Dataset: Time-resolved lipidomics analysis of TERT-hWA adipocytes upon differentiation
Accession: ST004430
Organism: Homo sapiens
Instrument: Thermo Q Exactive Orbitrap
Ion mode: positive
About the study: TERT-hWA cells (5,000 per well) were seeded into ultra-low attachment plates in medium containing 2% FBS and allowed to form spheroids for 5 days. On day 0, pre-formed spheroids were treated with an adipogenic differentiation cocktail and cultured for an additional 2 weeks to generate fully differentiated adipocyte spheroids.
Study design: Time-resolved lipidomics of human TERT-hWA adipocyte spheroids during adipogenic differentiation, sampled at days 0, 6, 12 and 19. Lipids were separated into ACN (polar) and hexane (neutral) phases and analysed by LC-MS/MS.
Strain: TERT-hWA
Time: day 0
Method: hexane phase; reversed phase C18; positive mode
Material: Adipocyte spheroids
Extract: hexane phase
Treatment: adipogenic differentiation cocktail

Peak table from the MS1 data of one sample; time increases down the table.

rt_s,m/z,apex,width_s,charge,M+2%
681,567.439,9.6e4,16,-,-
681,562.484,9.0e4,13,-,-
681,334.223,6.2e4,372,-,-
681,590.515,6.0e4,11,-,-
681,505.364,5.9e4,118,-,-
681,272.222,4.5e4,123,-,-
681,834.765,4.4e4,32,-,-
681,367.173,4.0e4,54,-,-
681,297.131,3.8e4,51,-,-
681,316.175,3.6e4,19,-,-
681,742.762,3.5e4,29,-,-
681,257.100,3.4e4,24,-,-
684,900.578,8.8e4,11,-,-
684,586.453,4.0e4,16,-,-
684,253.216,3.8e4,16,-,-
684,316.249,3.3e4,38,-,-
684,631.810,3.0e4,32,-,-
687,271.190,3.6e4,48,-,-
687,276.181,3.5e4,27,-,-
689,319.285,3.6e4,48,-,-
689,360.238,3.0e4,19,-,-
692,722.515,1.7e5,11,-,-
692,727.470,1.7e5,16,1,-
692,513.372,5.6e4,110,-,-
692,295.116,4.0e4,51,-,-
692,845.800,3.9e4,29,-,-
692,409.234,3.6e4,29,-,-
692,373.070,3.2e4,35,-,-
695,414.184,1.6e5,377,-,-
695,541.403,1.6e5,13,-,-
695,548.505,1.4e5,19,1,-
697,359.205,1.5e5,134,-,-
697,738.625,9.3e4,19,1,-
697,643.492,6.3e4,13,-,-
697,332.006,3.5e4,38,-,-
697,299.259,3.1e4,24,-,-
697,342.301,3.0e4,27,-,-
700,529.462,5.2e4,40,-,-
700,360.311,3.8e4,32,-,-
700,317.136,3.7e4,40,-,-
700,406.244,3.6e4,29,-,-
700,397.184,3.0e4,16,-,-
703,569.455,7.7e4,11,-,-
703,271.033,7.1e4,115,-,-
703,417.378,5.7e4,118,-,-
703,252.181,3.7e4,35,-,-
703,628.194,3.7e4,16,-,-
703,375.067,3.5e4,21,-,-
705,639.497,1.7e5,13,-,-
705,737.455,1.3e5,11,-,-
705,662.573,1.2e5,13,-,-
705,753.428,7.3e4,11,-,-
705,253.216,3.6e4,35,-,-
708,538.800,4.4e4,56,-,-
708,286.274,4.1e4,27,-,-
708,450.322,3.7e4,43,-,-
711,799.528,1.8e5,13,1,-
711,794.573,1.4e5,13,1,-
711,822.604,8.8e4,13,-,-
711,546.489,7.1e4,32,-,-
711,300.181,4.3e4,126,-,-
711,408.311,4.0e4,72,-,-
711,352.248,3.5e4,35,-,-
711,383.169,3.3e4,32,-,-
713,610.625,1.7e5,16,1,-
713,1096.046,1.4e5,11,-,-
713,596.610,8.1e4,16,-,-
713,537.494,8.0e4,16,-,-
713,671.486,6.3e4,11,-,-
713,537.570,5.7e4,11,-,-
713,553.198,5.3e4,123,-,-
713,421.889,3.7e4,75,-,-
716,568.578,1.8e5,14,1,-
716,703.472,7.7e4,11,-,-
716,400.233,4.6e4,88,-,-
716,326.269,4.2e4,115,-,-
716,277.142,3.9e4,32,-,-
716,384.347,3.6e4,59,-,-
716,322.295,3.6e4,30,-,-
716,348.826,3.4e4,29,-,-
719,431.238,4.1e4,91,-,-
719,283.176,4.1e4,86,-,-
719,283.116,3.7e4,54,-,-
722,712.235,1.1e5,14,-,-
722,665.512,8.6e4,19,-,-
722,532.531,7.9e4,19,-,-
722,628.500,6.4e4,105,-,-
722,536.803,5.2e4,126,-,-
724,615.476,1.9e5,11,1,-
724,646.522,6.6e4,11,-,-
724,708.820,6.1e4,126,-,-
724,389.346,4.0e4,70,-,-
724,420.260,4.0e4,54,-,-
727,326.254,4.3e4,70,-,-
727,560.422,3.9e4,13,-,-
729,574.484,7.4e4,11,-,-
729,474.489,6.3e4,21,-,-
729,316.175,4.1e4,88,-,-
729,309.168,3.9e4,67,-,-
729,407.282,3.7e4,62,-,-
